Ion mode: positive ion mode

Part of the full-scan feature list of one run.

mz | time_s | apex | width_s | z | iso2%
549.483 | 1012 | 2.3e2 | 7 | - | -
543.449 | 1012 | 1.9e2 | 11 | - | -
575.474 | 1012 | 2.3e2 | 6 | - | -
579.511 | 1012 | 2.2e2 | 6 | - | -
552.514 | 1012 | 2.1e2 | 11 | - | -
451.388 | 1012 | 1.9e2 | 14 | - | -
565.492 | 1013 | 2.1e2 | 7 | - | -
482.416 | 1013 | 2.1e2 | 15 | - | -
603.513 | 1013 | 2.1e2 | 8 | - | -
523.479 | 1013 | 1.9e2 | 20 | - | -
507.454 | 1013 | 2.1e2 | 5 | - | -
590.529 | 1013 | 2.0e2 | 8 | - | -
591.505 | 1013 | 2.0e2 | 4 | - | -
564.519 | 1013 | 2.0e2 | 7 | - | -
537.476 | 1014 | 2.1e2 | 6 | - | -
545.466 | 1014 | 1.8e2 | 7 | - | -
557.461 | 1014 | 2.0e2 | 6 | - | -
605.529 | 1014 | 1.9e2 | 11 | - | -
573.469 | 1015 | 2.4e2 | 17 | - | -
538.503 | 1015 | 2.0e2 | 8 | - | -
600.495 | 1015 | 1.8e2 | 11 | - | -
526.425 | 1016 | 2.0e2 | 8 | - | -
562.496 | 1016 | 1.9e2 | 10 | - | -
550.505 | 1016 | 1.9e2 | 6 | - | -
440.361 | 1017 | 2.4e2 | 18 | - | -
524.473 | 1017 | 2.2e2 | 4 | - | -
566.540 | 1017 | 1.8e2 | 3 | - | -
536.162 | 1018 | 9.6e2 | 6 | - | -
537.162 | 1018 | 5.6e2 | 6 | - | -
538.161 | 1018 | 4.0e2 | 5 | 1 | 17
658.530 | 1018 | 2.5e2 | 6 | 1 | -
553.483 | 1018 | 2.0e2 | 5 | - | -
561.474 | 1018 | 2.0e2 | 4 | - | -
533.468 | 1018 | 1.8e2 | 15 | - | -
738.474 | 1019 | 3.8e2 | 4 | 1 | -
764.527 | 1020 | 2.1e3 | 3 | 1 | 16
769.485 | 1020 | 8.3e2 | 4 | 1 | 18
585.456 | 1020 | 6.0e2 | 3 | 1 | -
778.545 | 1020 | 5.3e2 | 3 | 1 | -
698.445 | 1020 | 2.4e2 | 2 | - | -
743.436 | 1020 | 2.3e2 | 4 | - | -
785.461 | 1020 | 2.3e2 | 3 | 1 | -
834.580 | 1020 | 2.2e2 | 3 | - | -
720.415 | 1020 | 1.9e2 | 3 | - | -
703.408 | 1020 | 1.8e2 | 3 | - | -
588.509 | 1021 | 1.9e2 | 8 | - | -
539.474 | 1022 | 2.6e2 | 6 | - | -
620.584 | 1022 | 2.1e2 | 6 | - | -
580.562 | 1022 | 2.0e2 | 7 | - | -
702.218 | 1022 | 2.0e2 | 4 | 1 | -
595.528 | 1022 | 2.4e2 | 3 | - | -
606.559 | 1022 | 2.4e2 | 4 | - | -
552.511 | 1022 | 2.3e2 | 7 | - | -
615.514 | 1022 | 2.1e2 | 5 | - | -
611.518 | 1022 | 2.0e2 | 25 | - | -
589.495 | 1023 | 2.4e2 | 14 | - | -
658.525 | 1023 | 2.3e2 | 11 | - | -
637.567 | 1023 | 1.8e2 | 5 | - | -
675.673 | 1023 | 2.1e3 | 3 | 1 | 16
340.357 | 1023 | 3.1e2 | 3 | - | -
580.545 | 1023 | 2.6e2 | 6 | - | -
593.529 | 1023 | 2.5e2 | 18 | - | -
601.494 | 1023 | 2.5e2 | 7 | - | -
524.487 | 1023 | 2.3e2 | 7 | - | -
527.428 | 1023 | 2.2e2 | 22 | - | -
644.551 | 1023 | 2.1e2 | 5 | - | -
600.502 | 1023 | 2.1e2 | 3 | - | -
562.507 | 1023 | 2.0e2 | 8 | - | -
523.484 | 1023 | 1.8e2 | 5 | - | -
339.334 | 1024 | 1.9e3 | 3 | - | -
321.311 | 1024 | 3.8e2 | 4 | 1 | -
228.193 | 1024 | 3.5e2 | 4 | - | -
535.479 | 1024 | 2.5e2 | 47 | - | -
559.475 | 1024 | 2.3e2 | 25 | - | -
531.448 | 1024 | 2.3e2 | 14 | - | -
605.527 | 1024 | 2.3e2 | 17 | - | -
521.466 | 1024 | 2.2e2 | 74 | - | -
548.487 | 1024 | 2.1e2 | 16 | - | -
557.464 | 1024 | 2.1e2 | 10 | - | -
508.461 | 1024 | 2.0e2 | 45 | - | -
555.464 | 1024 | 1.9e2 | 18 | - | -
481.436 | 1024 | 1.9e2 | 11 | - | -
506.444 | 1024 | 1.9e2 | 15 | - | -
522.481 | 1024 | 1.9e2 | 25 | - | -
627.523 | 1024 | 1.8e2 | 17 | - | -
579.506 | 1024 | 2.6e2 | 3 | - | -
482.418 | 1024 | 2.5e2 | 16 | - | -
551.491 | 1024 | 2.5e2 | 6 | - | -
590.535 | 1024 | 2.4e2 | 4 | - | -
576.515 | 1024 | 2.4e2 | 9 | - | -
461.376 | 1024 | 2.2e2 | 53 | - | -
312.324 | 1024 | 2.1e2 | 4 | - | -
509.463 | 1024 | 2.0e2 | 9 | - | -
656.552 | 1024 | 1.9e2 | 28 | - | -
646.582 | 1024 | 1.9e2 | 4 | - | -
495.449 | 1024 | 1.9e2 | 24 | - | -
494.442 | 1024 | 1.9e2 | 29 | - | -
597.495 | 1024 | 1.8e2 | 8 | - | -
588.520 | 1024 | 1.8e2 | 5 | - | -
629.522 | 1024 | 1.8e2 | 9 | - | -
563.492 | 1025 | 2.7e2 | 16 | - | -
487.386 | 1025 | 2.5e2 | 64 | - | -
618.548 | 1025 | 2.3e2 | 6 | - | -
574.496 | 1025 | 2.3e2 | 35 | - | -
557.458 | 1025 | 2.2e2 | 31 | - | -
607.544 | 1025 | 2.2e2 | 15 | - | -
449.377 | 1025 | 2.2e2 | 108 | - | -
586.483 | 1025 | 2.1e2 | 5 | - | -
499.397 | 1025 | 1.8e2 | 76 | - | -
598.511 | 1025 | 1.8e2 | 11 | - | -
454.398 | 1025 | 3.6e2 | 3 | - | -
573.474 | 1025 | 2.6e2 | 22 | - | -
455.409 | 1025 | 2.1e2 | 14 | - | -
556.454 | 1025 | 2.0e2 | 22 | - | -
522.478 | 1025 | 1.9e2 | 26 | - | -
612.516 | 1025 | 1.9e2 | 13 | - | -
570.466 | 1026 | 2.6e2 | 92 | - | -
438.380 | 1026 | 1.8e2 | 86 | - | -
528.415 | 1026 | 2.8e2 | 124 | - | -
614.501 | 1026 | 2.7e2 | 31 | - | -
550.504 | 1026 | 2.2e2 | 5 | - | -
566.525 | 1027 | 2.8e2 | 12 | - | -
553.485 | 1027 | 2.3e2 | 4 | - | -
468.404 | 1027 | 2.2e2 | 11 | - | -
533.462 | 1027 | 2.0e2 | 15 | - | -
603.509 | 1027 | 2.0e2 | 5 | - | -
498.397 | 1027 | 1.9e2 | 39 | - | -
491.421 | 1027 | 2.7e2 | 49 | - | -
632.572 | 1027 | 2.2e2 | 30 | - | -
523.477 | 1027 | 1.9e2 | 4 | - | -
594.549 | 1028 | 3.2e2 | 9 | - | -
578.540 | 1028 | 2.4e2 | 7 | - | -
642.545 | 1028 | 1.8e2 | 21 | - | -
563.480 | 1028 | 3.6e2 | 5 | - | -
447.359 | 1028 | 1.9e2 | 25 | - | -
571.472 | 1029 | 2.7e2 | 31 | - | -
538.506 | 1029 | 2.4e2 | 5 | - | -
585.480 | 1029 | 2.2e2 | 6 | - | -
543.449 | 1029 | 2.2e2 | 22 | - | -
513.415 | 1029 | 2.0e2 | 33 | - | -
634.601 | 1029 | 1.9e2 | 7 | - | -
560.487 | 1029 | 1.9e2 | 18 | - | -
102.127 | 1029 | 1.9e2 | 102 | - | -
459.354 | 1029 | 1.8e2 | 53 | - | -
592.548 | 1029 | 2.6e2 | 5 | - | -
599.505 | 1029 | 1.9e2 | 20 | - | -
580.540 | 1030 | 2.7e2 | 4 | - | -
608.574 | 1030 | 2.6e2 | 3 | - | -
507.453 | 1030 | 2.4e2 | 14 | - | -
561.482 | 1030 | 2.2e2 | 4 | - | -
600.496 | 1030 | 2.1e2 | 7 | - | -
548.493 | 1030 | 2.1e2 | 4 | - | -
628.531 | 1030 | 2.0e2 | 47 | - | -
484.384 | 1030 | 3.0e2 | 43 | - | -
531.444 | 1030 | 2.5e2 | 9 | - | -
617.521 | 1030 | 2.0e2 | 8 | - | -
672.578 | 1030 | 2.0e2 | 5 | - | -
534.474 | 1030 | 1.9e2 | 26 | - | -
536.492 | 1031 | 2.3e2 | 20 | - | -
612.520 | 1031 | 2.0e2 | 9 | - | -
644.549 | 1031 | 1.9e2 | 3 | - | -
506.442 | 1031 | 1.8e2 | 39 | - | -
526.431 | 1031 | 2.3e2 | 61 | - | -
620.590 | 1031 | 2.2e2 | 7 | - | -
527.432 | 1031 | 2.0e2 | 7 | - | -
591.506 | 1032 | 2.4e2 | 4 | - | -
562.500 | 1032 | 2.3e2 | 13 | - | -
569.474 | 1032 | 2.2e2 | 29 | - | -
445.323 | 1032 | 2.1e2 | 56 | - | -
498.400 | 1032 | 1.8e2 | 7 | - | -
646.590 | 1032 | 1.8e2 | 8 | - | -
496.445 | 1032 | 1.9e2 | 6 | - | -
508.459 | 1032 | 1.9e2 | 18 | - | -
572.461 | 1033 | 2.7e2 | 15 | - | -
590.528 | 1033 | 2.5e2 | 8 | - | -
538.493 | 1033 | 2.5e2 | 5 | - | -
551.509 | 1033 | 1.8e2 | 4 | - | -
634.592 | 1034 | 2.2e2 | 7 | - | -
603.520 | 1034 | 2.2e2 | 15 | - | -
607.538 | 1034 | 2.2e2 | 5 | - | -
542.438 | 1034 | 1.9e2 | 39 | - | -
580.563 | 1034 | 1.9e2 | 5 | - | -
604.542 | 1034 | 2.5e2 | 42 | - | -
523.482 | 1034 | 2.1e2 | 24 | - | -
583.490 | 1034 | 1.8e2 | 9 | - | -
549.484 | 1035 | 2.3e2 | 4 | - | -
567.500 | 1035 | 2.3e2 | 5 | - | -
684.580 | 1035 | 1.8e2 | 18 | - | -
550.508 | 1035 | 2.4e2 | 10 | - | -
524.484 | 1035 | 2.0e2 | 4 | - | -
624.581 | 1035 | 1.9e2 | 4 | - | -
552.509 | 1036 | 2.7e2 | 7 | - | -
553.489 | 1036 | 2.4e2 | 7 | - | -
547.477 | 1036 | 2.0e2 | 10 | - | -
419.322 | 1036 | 1.9e2 | 28 | - | -
440.360 | 1036 | 2.9e2 | 50 | - | -
551.485 | 1036 | 2.6e2 | 4 | - | -
648.601 | 1036 | 2.0e2 | 7 | - | -
537.497 | 1036 | 1.8e2 | 11 | - | -
459.352 | 1036 | 1.8e2 | 28 | - | -
565.496 | 1037 | 2.4e2 | 6 | - | -
620.582 | 1037 | 2.1e2 | 6 | - | -
468.402 | 1037 | 2.1e2 | 33 | - | -
589.505 | 1037 | 2.0e2 | 6 | - | -
538.505 | 1037 | 2.0e2 | 9 | - | -
618.558 | 1038 | 2.3e2 | 5 | - | -
556.459 | 1038 | 2.0e2 | 7 | - | -
545.467 | 1039 | 1.8e2 | 4 | - | -
498.404 | 1039 | 1.8e2 | 3 | - | -
688.594 | 1039 | 1.8e2 | 4 | - | -
482.414 | 1040 | 2.2e2 | 15 | - | -
522.474 | 1040 | 1.9e2 | 3 | - | -
589.520 | 1040 | 1.8e2 | 4 | - | -
576.515 | 1040 | 2.2e2 | 6 | - | -
617.521 | 1040 | 2.1e2 | 3 | - | -
694.501 | 1041 | 2.8e2 | 6 | - | -
578.531 | 1041 | 2.4e2 | 5 | - | -
605.536 | 1041 | 2.0e2 | 4 | - | -
764.538 | 1041 | 5.5e2 | 7 | 1 | -
763.518 | 1041 | 4.3e2 | 6 | - | -
663.461 | 1041 | 3.2e2 | 7 | 1 | -
561.491 | 1041 | 2.0e2 | 12 | - | -
591.518 | 1041 | 2.0e2 | 6 | - | -
764.534 | 1042 | 4.9e2 | 8 | 1 | -
750.523 | 1042 | 4.0e2 | 7 | 1 | -
708.511 | 1042 | 2.7e2 | 6 | - | -
601.506 | 1042 | 2.0e2 | 9 | - | -
567.503 | 1042 | 2.2e2 | 4 | - | -
580.540 | 1043 | 2.4e2 | 5 | - | -
549.489 | 1043 | 2.2e2 | 14 | - | -
562.503 | 1043 | 2.2e2 | 13 | - | -
605.528 | 1043 | 2.1e2 | 4 | - | -
644.553 | 1043 | 2.1e2 | 9 | - | -
505.436 | 1043 | 2.6e2 | 50 | - | -
563.499 | 1044 | 2.3e2 | 6 | - | -
608.577 | 1044 | 2.3e2 | 9 | - | -
590.529 | 1044 | 2.3e2 | 7 | - | -
543.452 | 1044 | 2.0e2 | 13 | - | -
592.547 | 1045 | 2.5e2 | 18 | - | -
580.558 | 1045 | 2.1e2 | 7 | - | -
537.487 | 1045 | 2.1e2 | 6 | - | -
527.432 | 1045 | 2.1e2 | 15 | - | -
600.499 | 1045 | 2.0e2 | 23 | - | -
614.503 | 1045 | 2.7e2 | 18 | - | -
573.476 | 1045 | 2.5e2 | 9 | - | -
575.488 | 1045 | 2.4e2 | 5 | - | -
483.414 | 1045 | 2.0e2 | 7 | - | -
599.505 | 1045 | 1.9e2 | 11 | - | -
584.491 | 1045 | 1.8e2 | 20 | - | -
620.575 | 1046 | 2.3e2 | 8 | - | -
593.519 | 1046 | 2.3e2 | 3 | - | -
543.444 | 1046 | 2.1e2 | 9 | - | -
535.482 | 1046 | 2.0e2 | 12 | - | -
630.550 | 1046 | 2.0e2 | 7 | - | -
547.483 | 1046 | 1.8e2 | 4 | - | -
606.566 | 1046 | 2.5e2 | 17 | - | -
623.552 | 1046 | 2.3e2 | 4 | - | -
548.487 | 1046 | 2.1e2 | 8 | - | -
536.492 | 1046 | 2.0e2 | 11 | - | -
410.348 | 1046 | 1.9e2 | 111 | - | -
583.482 | 1046 | 1.8e2 | 5 | - | -
538.499 | 1047 | 2.0e2 | 4 | - | -
594.552 | 1047 | 2.7e2 | 19 | - | -
589.501 | 1047 | 2.1e2 | 7 | - | -
603.515 | 1047 | 2.1e2 | 13 | - | -
568.519 | 1048 | 2.7e2 | 7 | - | -
816.636 | 1048 | 2.1e2 | 5 | 1 | 26
602.528 | 1048 | 2.1e2 | 16 | - | -
560.492 | 1048 | 1.8e2 | 6 | - | -
482.419 | 1048 | 2.2e2 | 20 | - | -
523.476 | 1048 | 1.9e2 | 5 | - | -
583.495 | 1048 | 1.8e2 | 10 | - | -
702.546 | 1048 | 1.8e2 | 12 | - | -
581.514 | 1049 | 2.1e2 | 5 | - | -
636.606 | 1049 | 2.0e2 | 13 | - | -
617.517 | 1049 | 1.9e2 | 5 | - | -
700.590 | 1049 | 1.8e2 | 7 | - | -
772.614 | 1049 | 2.7e2 | 5 | 1 | -
622.578 | 1049 | 2.5e2 | 5 | - | -
549.496 | 1049 | 2.0e2 | 7 | - | -
556.452 | 1050 | 1.8e2 | 13 | - | -
792.560 | 1050 | 3.2e2 | 3 | 1 | -
728.594 | 1050 | 3.1e2 | 6 | 1 | -
576.512 | 1050 | 2.6e2 | 9 | - | -
531.440 | 1050 | 2.4e2 | 3 | - | -
563.497 | 1050 | 2.3e2 | 4 | - | -
454.379 | 1050 | 2.3e2 | 8 | - | -
797.519 | 1050 | 2.2e2 | 3 | - | -
648.596 | 1050 | 2.0e2 | 3 | - | -
538.505 | 1051 | 2.1e2 | 4 | - | -
542.437 | 1051 | 2.1e2 | 19 | - | -
607.545 | 1051 | 2.0e2 | 5 | - | -
684.569 | 1052 | 3.4e2 | 5 | - | -
580.548 | 1052 | 2.4e2 | 6 | - | -
698.217 | 1052 | 1.9e2 | 11 | 1 | 56
620.575 | 1052 | 2.3e2 | 7 | - | -
567.495 | 1052 | 2.3e2 | 4 | - | -
595.529 | 1052 | 2.1e2 | 5 | - | -
548.494 | 1052 | 1.9e2 | 4 | - | -
684.201 | 1053 | 6.0e2 | 8 | 1 | 53
640.540 | 1053 | 3.1e2 | 5 | - | -
531.447 | 1053 | 2.4e2 | 14 | - | -
641.538 | 1053 | 2.1e2 | 17 | - | -
615.511 | 1053 | 2.1e2 | 33 | - | -
396.331 | 1053 | 1.9e2 | 82 | - | -
604.540 | 1053 | 2.3e2 | 8 | - | -
523.472 | 1053 | 2.2e2 | 3 | - | -
549.485 | 1053 | 2.1e2 | 4 | - | -
589.502 | 1053 | 2.0e2 | 5 | - | -
642.548 | 1053 | 1.8e2 | 21 | - | -
520.465 | 1053 | 1.8e2 | 3 | - | -
698.594 | 1053 | 1.8e2 | 21 | - | -
596.515 | 1054 | 3.0e2 | 5 | - | -
606.557 | 1054 | 2.6e2 | 10 | - | -
601.494 | 1054 | 2.6e2 | 3 | - | -
575.482 | 1054 | 2.3e2 | 5 | - | -
616.522 | 1054 | 2.3e2 | 8 | - | -
565.501 | 1054 | 2.2e2 | 8 | - | -
605.530 | 1054 | 2.1e2 | 9 | - | -
617.509 | 1054 | 2.0e2 | 3 | - | -
597.503 | 1054 | 2.3e2 | 8 | - | -
624.586 | 1054 | 1.9e2 | 3 | - | -
612.530 | 1054 | 1.9e2 | 11 | - | -
556.461 | 1054 | 1.8e2 | 5 | - | -
522.471 | 1055 | 1.9e2 | 3 | - | -
598.519 | 1055 | 1.9e2 | 3 | - | -
538.512 | 1055 | 1.8e2 | 3 | - | -
552.502 | 1055 | 3.5e2 | 5 | - | -
557.454 | 1055 | 2.8e2 | 4 | - | -
144.979 | 1056 | 5.8e2 | 13 | - | -
513.410 | 1056 | 2.6e2 | 15 | - | -
602.516 | 1056 | 2.2e2 | 7 | - | -
445.320 | 1057 | 2.6e2 | 12 | - | -
508.456 | 1057 | 2.2e2 | 9 | - | -
509.464 | 1057 | 2.1e2 | 37 | - | -
401.284 | 1057 | 2.1e2 | 91 | 1 | -
357.258 | 1057 | 1.8e2 | 20 | - | -
517.434 | 1057 | 2.6e2 | 25 | - | -
618.560 | 1057 | 2.3e2 | 13 | - | -
632.571 | 1057 | 1.9e2 | 4 | - | -
552.512 | 1058 | 2.5e2 | 6 | - | -
646.586 | 1058 | 1.9e2 | 11 | - | -
636.606 | 1058 | 1.9e2 | 5 | - | -
563.491 | 1059 | 2.2e2 | 5 | - | -
634.588 | 1059 | 2.1e2 | 5 | - | -
547.481 | 1059 | 2.0e2 | 4 | - | -
562.500 | 1059 | 2.3e2 | 12 | - | -
575.501 | 1059 | 2.3e2 | 4 | - | -
559.477 | 1059 | 2.2e2 | 24 | - | -
620.588 | 1060 | 2.0e2 | 4 | - | -
631.535 | 1060 | 1.8e2 | 3 | - | -
598.512 | 1060 | 1.8e2 | 9 | - | -
592.560 | 1060 | 2.1e2 | 9 | - | -
776.226 | 1060 | 1.9e2 | 4 | 1 | 58
579.513 | 1061 | 2.6e2 | 18 | - | -
601.502 | 1061 | 2.2e2 | 10 | - | -
588.516 | 1061 | 2.1e2 | 14 | - | -
602.527 | 1061 | 2.0e2 | 3 | - | -
496.445 | 1061 | 1.9e2 | 6 | - | -
560.492 | 1061 | 1.9e2 | 11 | - | -
453.403 | 1061 | 1.8e2 | 21 | - | -
517.434 | 1061 | 2.9e2 | 10 | - | -
580.542 | 1061 | 2.4e2 | 3 | - | -
590.529 | 1061 | 2.2e2 | 12 | - | -
520.457 | 1061 | 1.9e2 | 13 | - | -
519.450 | 1062 | 2.7e2 | 63 | - | -
573.484 | 1062 | 2.7e2 | 7 | - | -
567.492 | 1062 | 2.3e2 | 6 | - | -
604.548 | 1062 | 2.2e2 | 5 | - | -
541.444 | 1062 | 2.1e2 | 10 | - | -
597.495 | 1062 | 2.1e2 | 7 | - | -
503.419 | 1062 | 3.1e2 | 69 | - | -
461.378 | 1062 | 2.2e2 | 10 | - | -
548.494 | 1062 | 2.1e2 | 6 | - | -
541.450 | 1062 | 1.9e2 | 5 | - | -
593.517 | 1063 | 2.5e2 | 3 | - | -
454.382 | 1063 | 2.5e2 | 12 | - | -
570.465 | 1063 | 2.2e2 | 6 | - | -
586.483 | 1063 | 2.2e2 | 15 | - | -
495.447 | 1063 | 2.0e2 | 21 | - | -
595.494 | 1063 | 1.8e2 | 12 | - | -
499.397 | 1063 | 1.9e2 | 32 | - | -
546.474 | 1063 | 1.8e2 | 9 | - | -
532.457 | 1063 | 1.8e2 | 14 | - | -
484.386 | 1064 | 2.8e2 | 14 | - | -
571.472 | 1064 | 2.4e2 | 29 | - | -
515.421 | 1064 | 2.4e2 | 59 | - | -
601.510 | 1064 | 2.4e2 | 9 | - | -
473.371 | 1064 | 2.2e2 | 42 | 1 | -
485.382 | 1064 | 2.2e2 | 23 | - | -
634.601 | 1064 | 1.9e2 | 6 | - | -
447.356 | 1064 | 1.9e2 | 5 | - | -
614.507 | 1064 | 2.3e2 | 12 | - | -
550.504 | 1064 | 2.3e2 | 17 | - | -
576.522 | 1064 | 2.3e2 | 5 | - | -
524.489 | 1064 | 2.1e2 | 14 | - | -
547.483 | 1064 | 2.1e2 | 6 | - | -
597.501 | 1064 | 2.1e2 | 4 | - | -
583.491 | 1064 | 2.1e2 | 4 | - | -
419.329 | 1064 | 1.9e2 | 19 | - | -
